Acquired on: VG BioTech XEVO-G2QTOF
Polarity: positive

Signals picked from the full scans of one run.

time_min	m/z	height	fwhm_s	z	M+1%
0.14	97.971	3.9e1	5	-	-
0.62	97.969	5.6e1	3	-	-
0.83	122.924	1.6e3	2	-	-
0.97	381.080	1.8e3	4	1	16
1.06	76.023	4.7e1	5	-	-
1.08	233.057	7.1e1	5	-	-
1.12	308.083	1.1e2	5	-	-
1.13	162.021	1.0e2	5	-	-
1.13	179.044	8.0e1	4	-	-
1.25	111.006	6.7e1	5	-	-
1.34	84.042	9.5e1	3	-	-
1.37	179.054	2.5e2	4	-	-
1.39	76.022	2.8e2	5	-	-
1.39	245.057	8.1e1	5	-	-
1.39	308.091	7.6e2	7	-	-
1.39	116.015	1.2e2	4	-	-
1.39	142.036	6.2e1	6	-	-
1.40	179.047	6.2e2	8	1	13
1.40	162.021	3.5e2	7	-	-
1.40	130.048	1.0e2	13	-	-
1.41	84.047	8.3e1	7	-	-
1.41	164.020	4.0e1	7	-	-
1.44	144.011	1.3e2	3	-	-
1.49	68.995	1.3e2	3	-	-
1.49	68.999	1.2e2	8	-	-
1.51	111.007	7.4e1	10	-	-
1.86	87.100	3.9e1	5	-	-
1.86	132.097	9.2e1	5	-	-
1.89	86.097	5.0e2	7	-	-
1.89	132.102	1.7e2	7	-	-
1.96	145.075	8.5e1	1	-	-
2.05	151.078	4.2e1	1	-	-
2.09	163.042	5.9e1	2	-	-
2.10	605.230	1.8e2	2	-	-
2.14	163.036	1.0e2	5	-	-
2.20	136.045	6.6e1	3	-	-
2.20	164.046	1.7e2	2	-	-
2.21	234.111	7.6e2	3	-	-
2.21	135.046	3.8e2	5	-	-
2.21	107.048	9.2e1	1	-	-
